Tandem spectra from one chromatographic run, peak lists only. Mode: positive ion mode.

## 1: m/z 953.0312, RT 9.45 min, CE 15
938.3731 : 1.00
903.3455 : 0.83
948.3578 : 0.81
941.8500 : 0.78
945.3128 : 0.71
944.5186 : 0.64
801.9558 : 0.63
923.3829 : 0.61
950.1514 : 0.60
940.7592 : 0.60
942.2093 : 0.58
935.6490 : 0.54
120.0804 : 0.52
920.0578 : 0.51
913.2088 : 0.50
828.5713 : 0.49
747.4198 : 0.48
769.8209 : 0.46

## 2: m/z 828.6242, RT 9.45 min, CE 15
781.9635 : 1.00
86.0956 : 0.86
779.2977 : 0.81
781.4053 : 0.78
810.1044 : 0.72
129.1017 : 0.68
686.3320 : 0.64
748.9578 : 0.63
811.1896 : 0.61
782.9760 : 0.61
775.9160 : 0.60
769.3735 : 0.59
120.0818 : 0.59
658.7285 : 0.57
807.7760 : 0.52
791.1226 : 0.52
759.5396 : 0.49
84.0811 : 0.46

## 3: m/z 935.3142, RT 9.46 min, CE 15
885.3383 : 1.00
76.9583 : 0.79
877.5909 : 0.64
908.5551 : 0.63
838.2776 : 0.62
886.9163 : 0.58
894.5864 : 0.57
919.2610 : 0.55
208.8640 : 0.53
886.7895 : 0.52
62.0348 : 0.48
69.9045 : 0.45
799.9231 : 0.45
865.4686 : 0.43
908.3961 : 0.43
907.2755 : 0.43
931.6288 : 0.41
911.3728 : 0.39

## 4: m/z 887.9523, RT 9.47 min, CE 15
884.9236 : 1.00
806.2731 : 0.96
161.8678 : 0.86
865.7767 : 0.73
765.9682 : 0.73
878.9407 : 0.73
873.2532 : 0.65
794.2206 : 0.60
783.3132 : 0.57
842.6117 : 0.55
878.5261 : 0.53
795.7984 : 0.50
86.0964 : 0.49
129.1027 : 0.48
865.7169 : 0.48
877.5074 : 0.48
772.8051 : 0.45
859.0491 : 0.45

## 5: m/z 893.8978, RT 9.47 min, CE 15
883.0730 : 1.00
117.9682 : 0.95
724.1135 : 0.85
862.0398 : 0.78
875.7769 : 0.74
890.1232 : 0.74
862.7604 : 0.71
854.5479 : 0.69
882.3594 : 0.68
786.3074 : 0.67
885.5822 : 0.65
883.1462 : 0.62
136.0743 : 0.60
879.3344 : 0.60
817.5024 : 0.60
852.6952 : 0.60
707.8517 : 0.58
893.8947 : 0.58

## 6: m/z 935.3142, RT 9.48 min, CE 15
841.9147 : 1.00
922.9653 : 0.95
696.3489 : 0.90
889.7324 : 0.76
867.0781 : 0.72
896.3331 : 0.71
835.8787 : 0.66
820.4446 : 0.65
927.7964 : 0.63
913.7823 : 0.62
781.6151 : 0.59
927.8733 : 0.58
917.5172 : 0.54
892.7181 : 0.54
680.0142 : 0.54
826.8138 : 0.53
857.7326 : 0.53
898.2715 : 0.53

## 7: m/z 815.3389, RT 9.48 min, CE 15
120.0808 : 1.00
736.7237 : 0.86
705.9500 : 0.73
749.2461 : 0.71
676.3680 : 0.67
129.1024 : 0.64
795.2252 : 0.64
774.3720 : 0.61
800.5783 : 0.60
735.7684 : 0.58
793.9531 : 0.53
804.1986 : 0.52
725.9927 : 0.52
354.2803 : 0.50
136.0729 : 0.49
748.1766 : 0.48
773.1918 : 0.46
776.6494 : 0.45

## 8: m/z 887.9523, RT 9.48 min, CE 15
823.4241 : 1.00
776.2525 : 0.91
785.2364 : 0.75
792.0974 : 0.68
730.4064 : 0.67
870.6250 : 0.63
720.2075 : 0.54
884.2542 : 0.54
872.5247 : 0.54
790.4926 : 0.51
811.6857 : 0.51
886.4361 : 0.50
120.0805 : 0.50
849.9130 : 0.47
860.6223 : 0.47
129.1022 : 0.46
831.5873 : 0.45
804.4598 : 0.45

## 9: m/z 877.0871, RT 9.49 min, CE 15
869.5624 : 1.00
871.4437 : 0.74
842.4453 : 0.70
872.7473 : 0.68
749.2169 : 0.62
869.4692 : 0.62
86.0959 : 0.60
853.6152 : 0.59
854.5866 : 0.58
711.1393 : 0.55
852.9286 : 0.54
778.0920 : 0.54
769.2606 : 0.52
791.6002 : 0.50
858.8364 : 0.47
129.1007 : 0.47
864.7801 : 0.46
671.8408 : 0.46

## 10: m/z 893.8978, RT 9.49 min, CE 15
889.3750 : 1.00
769.2951 : 0.84
129.1024 : 0.67
349.1816 : 0.59
892.1393 : 0.56
786.4802 : 0.45
878.0489 : 0.44
889.2196 : 0.44
867.0381 : 0.42
888.4551 : 0.42
888.2966 : 0.42
858.3516 : 0.40
825.0016 : 0.40
867.4960 : 0.39
879.9493 : 0.39
742.2213 : 0.39
819.4355 : 0.39
886.0468 : 0.39

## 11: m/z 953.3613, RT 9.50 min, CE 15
953.3712 : 1.00
872.7650 : 0.59
906.6938 : 0.56
900.6700 : 0.48
792.9155 : 0.42
784.1364 : 0.40
907.7145 : 0.39
949.1296 : 0.38
930.4840 : 0.38
936.2845 : 0.34
951.5829 : 0.34
950.1320 : 0.33
934.4204 : 0.33
871.8611 : 0.31
880.6907 : 0.30
744.0504 : 0.30
888.2221 : 0.30
820.6453 : 0.29

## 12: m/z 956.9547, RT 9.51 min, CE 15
938.8582 : 1.00
937.5440 : 0.71
929.2121 : 0.63
924.5465 : 0.40
952.7753 : 0.28
934.2927 : 0.27
943.1505 : 0.27
875.3831 : 0.24
913.3495 : 0.23
900.3774 : 0.22
945.4151 : 0.21
889.8932 : 0.21
951.9747 : 0.19
86.0966 : 0.19
798.2698 : 0.18
939.9733 : 0.18
948.9131 : 0.18
948.2656 : 0.17

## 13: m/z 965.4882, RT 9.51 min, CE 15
958.5787 : 1.00
836.3638 : 0.69
959.9925 : 0.65
945.8503 : 0.65
749.7280 : 0.48
945.2968 : 0.48
890.7552 : 0.42
830.9794 : 0.42
952.4598 : 0.36
669.7592 : 0.32
932.2241 : 0.31
850.1855 : 0.31
957.4840 : 0.30
940.4000 : 0.30
893.6536 : 0.30
954.9167 : 0.29
961.8373 : 0.28
963.1567 : 0.28

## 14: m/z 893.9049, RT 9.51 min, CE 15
168.1581 : 1.00
843.8215 : 0.69
892.1958 : 0.68
120.0797 : 0.66
883.2134 : 0.61
714.3072 : 0.58
891.9411 : 0.55
867.3872 : 0.47
870.9278 : 0.46
129.1002 : 0.45
84.0817 : 0.42
870.6561 : 0.42
703.1467 : 0.41
797.4578 : 0.40
890.3817 : 0.39
890.5864 : 0.38
882.1931 : 0.38
790.9221 : 0.38

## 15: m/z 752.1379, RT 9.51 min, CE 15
86.0963 : 1.00
740.1929 : 0.96
743.7976 : 0.78
129.1031 : 0.68
744.5927 : 0.59
120.0808 : 0.58
724.6000 : 0.58
587.8492 : 0.57
628.3602 : 0.56
718.9590 : 0.55
136.0738 : 0.48
712.1412 : 0.45
727.2164 : 0.45
735.4246 : 0.43
719.3726 : 0.40
683.7123 : 0.40
717.4202 : 0.39
84.0818 : 0.39

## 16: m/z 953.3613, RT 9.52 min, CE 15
945.8043 : 1.00
806.6062 : 0.68
770.0636 : 0.64
908.0494 : 0.52
926.9104 : 0.52
950.8392 : 0.50
951.8395 : 0.47
852.7271 : 0.45
953.3616 : 0.45
880.7574 : 0.42
839.4699 : 0.36
935.4043 : 0.36
918.2190 : 0.36
950.2862 : 0.35
924.2328 : 0.35
879.6223 : 0.34
949.5535 : 0.31
950.2025 : 0.31

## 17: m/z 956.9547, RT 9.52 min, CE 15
931.3552 : 1.00
927.3381 : 0.62
946.4358 : 0.58
867.0780 : 0.48
885.0129 : 0.42
954.7286 : 0.40
692.0117 : 0.35
927.1114 : 0.33
904.2811 : 0.31
856.7333 : 0.30
872.6644 : 0.30
120.0800 : 0.30
939.9119 : 0.30
932.0756 : 0.29
953.1307 : 0.29
748.9474 : 0.28
872.8137 : 0.27
955.0693 : 0.27

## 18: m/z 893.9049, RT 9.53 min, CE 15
821.2365 : 1.00
888.8606 : 0.97
816.8875 : 0.91
86.0966 : 0.88
757.0278 : 0.84
882.0210 : 0.81
783.8409 : 0.80
840.7476 : 0.78
839.6129 : 0.74
788.7465 : 0.73
889.4673 : 0.72
791.3948 : 0.70
717.9304 : 0.69
796.3041 : 0.68
886.2515 : 0.67
136.0754 : 0.65
875.4512 : 0.64
858.2179 : 0.63

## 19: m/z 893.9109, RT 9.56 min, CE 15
865.1867 : 1.00
874.4459 : 0.40
826.5220 : 0.38
136.0753 : 0.36
772.7369 : 0.35
864.2324 : 0.33
868.2305 : 0.33
892.2153 : 0.28
820.0076 : 0.27
824.5047 : 0.27
880.0175 : 0.24
129.1025 : 0.24
860.7147 : 0.24
120.0800 : 0.23
881.3399 : 0.23
883.9003 : 0.23
860.9301 : 0.22
773.2643 : 0.22

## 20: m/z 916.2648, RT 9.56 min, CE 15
914.7379 : 1.00
136.0761 : 0.59
876.6592 : 0.54
859.5092 : 0.53
872.0039 : 0.48
750.1295 : 0.46
895.2275 : 0.46
862.7455 : 0.40
129.1027 : 0.37
804.4913 : 0.37
868.4766 : 0.35
854.2971 : 0.34
848.0633 : 0.32
763.5170 : 0.31
873.8491 : 0.31
913.2894 : 0.30
888.9361 : 0.27
858.5551 : 0.26

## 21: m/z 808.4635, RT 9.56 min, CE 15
800.8136 : 1.00
801.1511 : 0.90
683.4855 : 0.88
799.7212 : 0.75
726.1767 : 0.73
775.6708 : 0.70
778.9949 : 0.68
790.2224 : 0.65
766.5070 : 0.64
782.0230 : 0.64
776.4450 : 0.64
806.5590 : 0.62
729.5318 : 0.61
609.9173 : 0.60
752.9452 : 0.60
533.9324 : 0.58
120.0808 : 0.56
716.4062 : 0.54

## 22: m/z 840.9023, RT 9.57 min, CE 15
772.3978 : 1.00
664.2714 : 0.99
752.2869 : 0.97
809.9990 : 0.94
86.0964 : 0.89
136.0755 : 0.86
717.4379 : 0.79
818.5562 : 0.78
809.0228 : 0.77
811.6544 : 0.76
747.7941 : 0.76
818.8413 : 0.76
804.8661 : 0.73
591.9859 : 0.72
686.5330 : 0.71
129.1008 : 0.70
771.1027 : 0.68
771.4537 : 0.68

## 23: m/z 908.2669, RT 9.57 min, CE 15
792.8234 : 1.00
825.0627 : 0.89
857.3575 : 0.87
856.3547 : 0.86
855.3073 : 0.84
781.1157 : 0.84
899.3652 : 0.84
888.9931 : 0.81
731.2242 : 0.81
906.6904 : 0.79
826.4006 : 0.78
824.5953 : 0.69
841.6167 : 0.68
905.4247 : 0.65
869.2609 : 0.61
773.8100 : 0.59
817.1353 : 0.56
904.5798 : 0.55

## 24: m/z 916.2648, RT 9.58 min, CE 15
895.0314 : 1.00
869.9652 : 0.71
876.1827 : 0.71
788.4942 : 0.68
821.0383 : 0.63
781.9071 : 0.57
895.8356 : 0.54
887.7998 : 0.54
717.0849 : 0.51
860.5322 : 0.50
883.4628 : 0.49
888.5265 : 0.49
909.2588 : 0.49
848.9259 : 0.48
844.3050 : 0.47
898.1627 : 0.46
863.0919 : 0.44
747.4646 : 0.44

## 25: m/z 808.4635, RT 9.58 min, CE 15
524.1147 : 1.00
629.1167 : 0.90
110.0719 : 0.81
120.0808 : 0.67
797.3872 : 0.66
744.5651 : 0.63
787.0543 : 0.59
136.0747 : 0.57
736.1945 : 0.54
796.0948 : 0.52
804.2119 : 0.52
751.1301 : 0.50
719.2042 : 0.50
84.0819 : 0.49
746.0902 : 0.46
437.2336 : 0.45
671.3788 : 0.43
701.8582 : 0.43

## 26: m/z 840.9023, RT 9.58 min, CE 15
831.2538 : 1.00
700.7448 : 0.94
120.0794 : 0.80
86.0967 : 0.75
129.1024 : 0.70
806.1344 : 0.65
783.6331 : 0.64
826.8824 : 0.63
815.4440 : 0.55
70.0649 : 0.52
829.4952 : 0.50
714.3641 : 0.50
777.0721 : 0.48
830.7696 : 0.48
755.8130 : 0.48
835.8917 : 0.47
631.4041 : 0.46
727.3900 : 0.44

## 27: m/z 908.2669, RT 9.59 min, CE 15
760.2460 : 1.00
888.6608 : 0.87
899.1668 : 0.85
839.6220 : 0.80
878.0557 : 0.70
876.0690 : 0.62
740.3760 : 0.60
86.0960 : 0.58
825.6118 : 0.56
120.0801 : 0.54
594.5168 : 0.53
824.2401 : 0.50
877.5418 : 0.48
129.1013 : 0.46
772.8488 : 0.46
711.7311 : 0.45
869.4091 : 0.44
893.2476 : 0.44

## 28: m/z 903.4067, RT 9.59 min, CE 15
834.0170 : 1.00
838.1301 : 0.95
875.6909 : 0.94
839.1182 : 0.92
868.4470 : 0.91
799.9739 : 0.90
873.4044 : 0.88
847.0446 : 0.84
881.1063 : 0.82
899.7472 : 0.80
845.2402 : 0.77
883.0211 : 0.77
849.4763 : 0.76
784.8298 : 0.71
776.6163 : 0.70
735.7214 : 0.70
846.4606 : 0.67
869.1451 : 0.67

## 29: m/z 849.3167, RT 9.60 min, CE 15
839.0234 : 1.00
738.1288 : 0.73
815.0270 : 0.73
70.0649 : 0.73
587.7977 : 0.72
785.9052 : 0.69
120.0822 : 0.64
838.5088 : 0.63
756.6818 : 0.58
721.2728 : 0.56
163.8627 : 0.54
685.2028 : 0.51
810.4166 : 0.50
717.1094 : 0.48
845.3831 : 0.46
847.6046 : 0.46
740.3678 : 0.46
758.1097 : 0.45

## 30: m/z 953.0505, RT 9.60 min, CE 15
951.4202 : 1.00
951.1627 : 0.96
776.8830 : 0.77
953.0515 : 0.69
948.4928 : 0.69
942.8029 : 0.64
129.1010 : 0.62
118.1021 : 0.58
807.2394 : 0.58
951.3188 : 0.52
947.9771 : 0.52
939.0092 : 0.51
912.5957 : 0.47
950.1996 : 0.46
762.1015 : 0.46
826.0410 : 0.42
931.5749 : 0.41
933.7353 : 0.40

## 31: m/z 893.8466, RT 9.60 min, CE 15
887.9388 : 1.00
866.7808 : 0.90
855.1934 : 0.89
878.4661 : 0.78
737.0366 : 0.75
886.9318 : 0.72
854.2856 : 0.71
889.0175 : 0.68
882.7420 : 0.66
886.3106 : 0.64
129.1016 : 0.61
883.4108 : 0.61
877.1081 : 0.58
869.3522 : 0.54
735.7130 : 0.53
831.9055 : 0.53
884.4996 : 0.52
882.7939 : 0.48

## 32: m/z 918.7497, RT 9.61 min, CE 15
862.3514 : 1.00
820.9348 : 0.71
866.6277 : 0.50
910.6346 : 0.47
896.4484 : 0.44
778.3724 : 0.43
864.7652 : 0.42
878.1820 : 0.42
900.1716 : 0.41
820.5931 : 0.39
765.1606 : 0.39
878.6208 : 0.39
846.6127 : 0.38
833.9980 : 0.37
909.6259 : 0.37
910.8763 : 0.35
896.8633 : 0.35
808.6672 : 0.34

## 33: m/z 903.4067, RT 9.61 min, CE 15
901.0872 : 1.00
885.2520 : 0.82
706.4401 : 0.81
813.1588 : 0.79
679.9598 : 0.78
853.6600 : 0.69
827.7609 : 0.66
799.7060 : 0.65
867.9022 : 0.60
883.6859 : 0.55
899.4440 : 0.53
900.1279 : 0.52
730.2473 : 0.50
84.0810 : 0.49
893.5133 : 0.47
875.9433 : 0.47
683.2028 : 0.46
884.7469 : 0.43

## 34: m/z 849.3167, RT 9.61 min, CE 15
828.8018 : 1.00
685.4853 : 0.83
707.1349 : 0.55
788.0978 : 0.51
790.2591 : 0.49
606.9081 : 0.49
792.7532 : 0.46
797.7164 : 0.45
822.2151 : 0.44
839.2803 : 0.43
801.4128 : 0.42
764.7830 : 0.39
839.0638 : 0.35
796.5695 : 0.34
845.6965 : 0.33
836.6699 : 0.32
572.8012 : 0.32
826.4180 : 0.31

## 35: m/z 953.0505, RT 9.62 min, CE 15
826.6611 : 1.00
927.8143 : 0.81
824.4868 : 0.76
824.9451 : 0.74
837.9302 : 0.69
877.0628 : 0.68
933.7714 : 0.61
634.5554 : 0.60
84.0810 : 0.59
784.3914 : 0.58
872.2948 : 0.58
939.0137 : 0.54
884.5899 : 0.52
941.0284 : 0.50
937.3716 : 0.50
946.0620 : 0.49
676.2068 : 0.49
754.2235 : 0.48

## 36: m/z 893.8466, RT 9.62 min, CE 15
640.7424 : 1.00
893.8458 : 0.93
887.9684 : 0.91
773.0461 : 0.84
880.1116 : 0.84
891.6985 : 0.80
874.7147 : 0.71
673.1072 : 0.70
867.1158 : 0.69
774.4714 : 0.68
857.4412 : 0.68
883.7120 : 0.66
890.6762 : 0.58
842.2536 : 0.54
884.7527 : 0.53
665.1002 : 0.51
889.9412 : 0.50
851.5825 : 0.47

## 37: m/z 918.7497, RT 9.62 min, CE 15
861.5404 : 1.00
853.5290 : 0.87
909.8925 : 0.85
710.7297 : 0.66
894.2859 : 0.52
904.5311 : 0.50
616.4262 : 0.43
760.7841 : 0.42
913.7107 : 0.41
816.9080 : 0.40
613.3196 : 0.40
851.9879 : 0.40
837.1378 : 0.40
777.1046 : 0.38
858.6213 : 0.37
844.9722 : 0.36
694.7119 : 0.35
843.2754 : 0.35

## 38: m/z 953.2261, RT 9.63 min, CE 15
917.0225 : 1.00
813.1677 : 0.95
843.3090 : 0.79
842.0522 : 0.75
918.8380 : 0.73
950.1791 : 0.70
846.9571 : 0.69
946.2084 : 0.69
847.8289 : 0.68
917.3546 : 0.68
936.1640 : 0.68
899.0789 : 0.64
938.2684 : 0.63
882.7981 : 0.62
936.2376 : 0.61
919.4785 : 0.60
819.6004 : 0.59
945.8697 : 0.59

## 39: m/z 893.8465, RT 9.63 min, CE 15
888.7559 : 1.00
863.5289 : 0.78
891.5885 : 0.78
867.0569 : 0.75
891.7468 : 0.67
97.9064 : 0.65
875.5773 : 0.60
717.9247 : 0.51
861.6500 : 0.50
861.1887 : 0.45
878.2549 : 0.43
856.2531 : 0.40
763.0668 : 0.40
863.0831 : 0.40
697.5173 : 0.40
877.3849 : 0.40
769.2771 : 0.38
883.3329 : 0.38

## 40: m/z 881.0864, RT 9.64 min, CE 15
867.4601 : 1.00
804.3296 : 0.93
775.2428 : 0.92
877.4626 : 0.88
713.1397 : 0.84
699.9288 : 0.77
876.3813 : 0.74
784.5859 : 0.71
829.9298 : 0.65
871.7346 : 0.63
216.1490 : 0.63
800.6436 : 0.60
868.3293 : 0.57
793.4907 : 0.57
833.8562 : 0.56
861.1033 : 0.55
727.3304 : 0.53
862.4567 : 0.53

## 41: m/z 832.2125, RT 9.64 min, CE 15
569.3213 : 1.00
816.4332 : 0.82
827.6390 : 0.74
725.2842 : 0.73
662.8594 : 0.71
825.4659 : 0.69
136.0762 : 0.68
712.5405 : 0.65
828.0148 : 0.64
821.4658 : 0.62
817.7767 : 0.58
802.7746 : 0.57
782.5305 : 0.56
817.7425 : 0.53
778.4175 : 0.53
753.2847 : 0.52
822.8768 : 0.51
609.9628 : 0.46

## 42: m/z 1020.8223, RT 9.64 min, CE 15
971.7187 : 1.00
1019.2666 : 0.80
924.3408 : 0.74
995.6525 : 0.70
965.2378 : 0.69
991.9677 : 0.63
1010.0226 : 0.60
956.5499 : 0.55
1006.1086 : 0.54
955.5755 : 0.53
1014.5801 : 0.51
918.5592 : 0.51
896.7979 : 0.48
1019.2993 : 0.48
909.3096 : 0.47
1004.0719 : 0.47
925.4435 : 0.41
934.9204 : 0.41

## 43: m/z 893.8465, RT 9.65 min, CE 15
859.4011 : 1.00
811.7792 : 0.87
807.3948 : 0.77
129.1024 : 0.64
875.1348 : 0.63
814.4553 : 0.58
879.3467 : 0.55
86.0961 : 0.55
839.9352 : 0.52
888.4053 : 0.52
891.2758 : 0.51
890.6624 : 0.50
778.0747 : 0.49
879.0710 : 0.48
878.9442 : 0.47
889.4655 : 0.45
887.8800 : 0.45
885.1880 : 0.43

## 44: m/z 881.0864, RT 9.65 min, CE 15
866.9387 : 1.00
816.2585 : 0.77
644.1963 : 0.67
835.7381 : 0.62
859.1557 : 0.62
795.0399 : 0.61
774.8032 : 0.59
809.1495 : 0.56
843.0294 : 0.56
689.8524 : 0.51
853.4211 : 0.51
120.0796 : 0.50
873.1447 : 0.49
853.5963 : 0.49
680.3503 : 0.48
879.5004 : 0.48
851.9590 : 0.47
663.1133 : 0.45

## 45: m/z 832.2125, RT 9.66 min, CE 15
717.3173 : 1.00
746.4977 : 0.92
120.0806 : 0.55
721.3208 : 0.53
830.3095 : 0.52
821.0969 : 0.47
699.3292 : 0.45
829.4973 : 0.45
524.2831 : 0.45
706.1291 : 0.45
752.2833 : 0.43
802.2300 : 0.43
737.5814 : 0.43
747.9105 : 0.40
724.0123 : 0.40
630.3289 : 0.38
811.4340 : 0.38
104.0517 : 0.36

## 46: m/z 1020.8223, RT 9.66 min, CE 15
1009.8141 : 1.00
821.9297 : 0.99
841.3611 : 0.74
950.3004 : 0.68
878.8679 : 0.66
1003.6845 : 0.65
1012.6290 : 0.53
874.2179 : 0.51
859.6005 : 0.50
955.6526 : 0.50
1013.3269 : 0.48
892.8815 : 0.44
889.9775 : 0.42
954.8070 : 0.41
1014.4767 : 0.41
1018.5308 : 0.41
932.5898 : 0.40
998.6600 : 0.39

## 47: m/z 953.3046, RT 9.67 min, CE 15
891.9348 : 1.00
815.0015 : 0.75
820.6266 : 0.72
191.9598 : 0.68
930.9888 : 0.67
857.8741 : 0.65
854.8195 : 0.64
911.6385 : 0.62
906.5895 : 0.61
911.4900 : 0.60
845.8943 : 0.59
874.2356 : 0.58
911.4352 : 0.57
832.0710 : 0.56
868.8852 : 0.55
851.1588 : 0.55
948.0724 : 0.53
855.2672 : 0.53

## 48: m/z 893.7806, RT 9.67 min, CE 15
727.5231 : 1.00
881.7099 : 0.52
795.0912 : 0.40
801.2150 : 0.40
883.3956 : 0.36
877.8881 : 0.35
865.2814 : 0.34
867.7304 : 0.34
129.1037 : 0.32
877.6781 : 0.31
878.3363 : 0.31
778.5638 : 0.29
755.9199 : 0.27
830.7299 : 0.27
779.6398 : 0.27
877.0605 : 0.25
726.7007 : 0.24
785.4548 : 0.24

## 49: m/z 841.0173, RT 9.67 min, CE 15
807.6840 : 1.00
838.5060 : 0.87
832.5090 : 0.72
824.4935 : 0.71
129.1026 : 0.65
726.8628 : 0.59
830.8094 : 0.53
754.5568 : 0.53
742.7971 : 0.48
792.9308 : 0.47
816.5747 : 0.42
70.0656 : 0.41
819.0099 : 0.41
120.0800 : 0.40
769.5693 : 0.40
86.0966 : 0.40
806.2326 : 0.40
832.5316 : 0.36

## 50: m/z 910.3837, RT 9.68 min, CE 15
894.5441 : 1.00
840.9454 : 0.86
902.0045 : 0.63
903.5716 : 0.59
718.6031 : 0.52
833.4779 : 0.50
822.6442 : 0.50
905.3468 : 0.45
709.6442 : 0.45
769.5922 : 0.45
831.7272 : 0.43
892.4805 : 0.43
603.3440 : 0.42
891.1409 : 0.41
851.5680 : 0.41
846.6687 : 0.38
887.5340 : 0.38
824.5725 : 0.36

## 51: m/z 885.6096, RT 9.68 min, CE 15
841.8837 : 1.00
876.0206 : 0.90
781.7736 : 0.74
870.5886 : 0.70
842.7545 : 0.63
867.4313 : 0.59
783.6803 : 0.59
728.9432 : 0.56
885.5994 : 0.55
850.4019 : 0.55
120.0802 : 0.49
804.3293 : 0.48
821.6418 : 0.48
707.2667 : 0.47
808.8242 : 0.47
816.4420 : 0.46
855.8268 : 0.44
629.5811 : 0.43

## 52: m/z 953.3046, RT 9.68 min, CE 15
906.4159 : 1.00
857.5234 : 0.84
951.3994 : 0.83
945.5498 : 0.83
857.6230 : 0.82
755.6855 : 0.71
946.1078 : 0.67
902.0944 : 0.62
791.9756 : 0.61
953.2961 : 0.55
808.2998 : 0.55
926.6636 : 0.54
894.8257 : 0.53
889.2280 : 0.51
920.9440 : 0.51
951.7653 : 0.51
950.1029 : 0.50
759.3013 : 0.50

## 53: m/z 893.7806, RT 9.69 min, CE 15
883.0373 : 1.00
883.7911 : 0.70
84.0803 : 0.58
781.4500 : 0.53
818.7369 : 0.53
775.2719 : 0.51
800.9390 : 0.49
721.0233 : 0.45
593.7117 : 0.44
801.4205 : 0.44
862.4736 : 0.44
882.4541 : 0.44
855.8710 : 0.43
873.0826 : 0.41
880.4752 : 0.41
873.4933 : 0.40
844.6277 : 0.39
891.4774 : 0.39

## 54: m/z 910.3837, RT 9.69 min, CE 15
854.7652 : 1.00
874.3499 : 0.91
892.8156 : 0.84
81.9322 : 0.83
730.7789 : 0.81
735.5090 : 0.73
881.9824 : 0.71
905.8825 : 0.69
888.4442 : 0.65
905.8989 : 0.64
876.7192 : 0.61
878.6491 : 0.61
846.1829 : 0.54
687.9933 : 0.51
835.2987 : 0.51
900.1453 : 0.50
852.9507 : 0.48
786.6865 : 0.46

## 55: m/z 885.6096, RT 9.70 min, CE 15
766.4291 : 1.00
778.4048 : 0.97
810.0647 : 0.76
873.3769 : 0.74
775.7581 : 0.67
852.9340 : 0.62
842.2647 : 0.61
803.3282 : 0.58
877.9942 : 0.54
863.9724 : 0.53
780.2333 : 0.48
810.3074 : 0.47
881.5725 : 0.45
120.0803 : 0.45
747.8914 : 0.43
718.0382 : 0.40
858.5470 : 0.40
787.0264 : 0.40

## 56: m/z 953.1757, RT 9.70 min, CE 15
913.5316 : 1.00
90.9273 : 0.75
805.3367 : 0.67
910.4833 : 0.63
910.2384 : 0.61
114.8537 : 0.61
71.9569 : 0.61
53.9187 : 0.60
943.8958 : 0.60
866.5231 : 0.60
929.4476 : 0.57
931.1555 : 0.55
949.7618 : 0.55
780.2969 : 0.54
918.8647 : 0.54
908.4977 : 0.53
856.8050 : 0.53
850.2728 : 0.52

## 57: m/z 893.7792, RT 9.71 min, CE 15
847.0018 : 1.00
725.5434 : 0.80
891.1581 : 0.73
883.0796 : 0.69
850.3489 : 0.61
786.2123 : 0.60
844.2120 : 0.59
838.8821 : 0.58
877.4571 : 0.57
836.7242 : 0.53
870.8984 : 0.52
717.4287 : 0.51
889.1107 : 0.50
891.4583 : 0.50
885.5255 : 0.49
881.0984 : 0.48
890.7296 : 0.48
886.9085 : 0.46

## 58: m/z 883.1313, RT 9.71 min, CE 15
856.3362 : 1.00
873.8458 : 0.99
834.1491 : 0.93
860.9687 : 0.92
720.7564 : 0.78
798.1679 : 0.77
621.4199 : 0.70
767.6934 : 0.62
812.9250 : 0.53
835.5300 : 0.52
865.0424 : 0.51
136.0746 : 0.49
129.1031 : 0.44
794.1553 : 0.43
812.5276 : 0.43
869.6772 : 0.41
761.6539 : 0.40
869.4254 : 0.40

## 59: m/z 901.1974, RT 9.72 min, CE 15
896.8703 : 1.00
894.8123 : 0.92
779.5741 : 0.83
129.1027 : 0.70
892.3290 : 0.69
876.6607 : 0.66
897.2692 : 0.65
828.0375 : 0.62
888.4852 : 0.61
792.1078 : 0.59
888.9022 : 0.59
595.3854 : 0.59
729.3339 : 0.59
867.5254 : 0.56
657.0492 : 0.55
830.8340 : 0.54
866.5105 : 0.51
842.1900 : 0.50

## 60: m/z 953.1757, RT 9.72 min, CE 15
906.2107 : 1.00
942.3575 : 0.95
950.4442 : 0.82
920.3452 : 0.79
921.2671 : 0.75
859.6780 : 0.75
910.6884 : 0.74
944.3101 : 0.66
693.2494 : 0.63
791.1195 : 0.61
878.9631 : 0.57
948.4366 : 0.57
947.0112 : 0.47
871.1917 : 0.47
940.0030 : 0.46
887.3272 : 0.46
924.2605 : 0.46
136.0755 : 0.44

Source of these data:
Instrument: Waters SYNAPT G2-S
